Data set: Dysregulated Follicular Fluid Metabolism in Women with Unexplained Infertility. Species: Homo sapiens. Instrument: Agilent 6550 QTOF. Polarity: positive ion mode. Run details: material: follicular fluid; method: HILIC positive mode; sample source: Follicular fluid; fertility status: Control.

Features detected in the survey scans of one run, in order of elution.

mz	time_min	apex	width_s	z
407.224	1.12	3.8e3	20	-
490.326	1.16	7.9e3	12	-
564.354	1.16	7.4e3	27	-
362.755	1.16	7.2e3	19	-
328.230	1.16	7.2e3	12	-
608.380	1.16	7.0e3	15	-
158.116	1.16	6.7e3	15	-
557.355	1.16	6.4e3	12	-
509.301	1.16	5.8e3	15	-
296.253	1.16	5.4e3	12	-
244.224	1.16	5.2e3	19	-
251.181	1.16	5.2e3	11	-
360.130	1.16	4.7e3	12	-
525.288	1.16	4.6e3	12	-
216.194	1.16	4.0e3	12	-
134.094	1.16	3.7e3	34	-
309.165	1.16	3.5e3	19	-
215.123	1.20	8.1e3	19	-
211.189	1.20	8.0e3	23	-
270.189	1.20	7.9e3	13	-
240.177	1.20	7.6e3	13	-
255.226	1.20	7.4e3	10	-
106.085	1.20	7.2e3	24	-
393.208	1.20	7.2e3	23	-
300.198	1.20	6.9e3	18	-
339.369	1.20	6.8e3	13	-
365.218	1.20	6.1e3	15	-
283.219	1.20	6.0e3	10	-
191.126	1.20	5.7e3	15	-
221.167	1.20	5.5e3	37	-
327.198	1.20	5.1e3	16	-
577.264	1.20	5.0e3	33	-
503.297	1.20	5.0e3	10	-
226.949	1.20	4.9e3	13	-
420.263	1.20	4.6e3	16	-
476.252	1.20	4.5e3	13	-
250.175	1.20	4.4e3	18	-
560.320	1.20	4.1e3	16	-
285.235	1.20	4.1e3	13	-
606.370	1.20	4.1e3	20	-
628.379	1.20	4.1e3	13	-
254.192	1.20	3.8e3	20	-
285.207	1.20	3.4e3	20	-
604.348	1.20	3.4e3	16	-
161.115	1.20	3.3e3	12	-
302.193	1.20	3.2e3	37	-
203.006	1.25	7.7e3	13	-
277.104	1.25	7.4e3	23	-
176.125	1.25	6.7e3	24	-
151.095	1.25	6.7e3	26	-
163.121	1.25	6.3e3	30	-
197.136	1.25	6.2e3	23	-
177.110	1.25	6.1e3	16	-
364.188	1.25	5.7e3	53	-
256.173	1.25	4.7e3	18	-
345.152	1.25	4.4e3	24	-
125.105	1.25	3.9e3	26	-
152.069	1.25	3.7e3	20	-
125.070	1.25	3.2e3	22	-
249.155	1.32	7.0e3	22	-
229.139	1.32	5.8e3	18	-
144.101	1.32	3.9e3	19	-
123.054	1.37	7.2e3	14	-
249.223	1.37	3.1e3	20	-
578.267	1.37	2.5e3	14	-
180.102	1.37	2.0e3	14	-
239.029	1.37	1.8e3	47	-
882.238	1.37	1.6e3	18	-
160.110	1.42	3.9e3	57	-
537.389	1.42	3.1e3	47	-
639.285	1.42	3.0e3	14	-
255.600	1.42	2.3e3	40	-
160.131	1.50	6.4e3	37	-
175.045	1.50	4.4e3	15	-
186.219	1.50	3.2e3	47	-
430.692	1.50	3.0e3	105	-
615.574	1.50	2.9e3	43	-
686.432	1.50	2.7e3	53	-
110.095	1.50	1.6e3	50	-
490.647	1.50	1.6e3	109	-
483.403	1.50	1.5e3	182	-
146.116	1.56	5.8e3	35	-
113.070	1.56	2.3e3	25	-
174.183	1.56	2.0e3	17	-
438.271	1.56	1.6e3	37	-
536.159	1.56	1.5e3	29	-
123.115	1.62	6.8e3	25	-
184.168	1.62	4.6e3	28	-
784.433	1.62	2.5e3	177	-
123.090	1.62	2.5e3	37	-
256.098	1.62	2.2e3	25	-
186.056	1.62	2.2e3	25	-
316.773	1.62	1.9e3	91	-
424.359	1.62	1.7e3	37	-
179.081	1.62	1.7e3	50	-
786.430	1.62	1.4e3	168	-
414.264	1.62	1.2e3	39	-
372.956	1.62	1.2e3	80	-
237.058	1.71	7.2e3	203	-
323.173	1.71	6.4e3	50	1
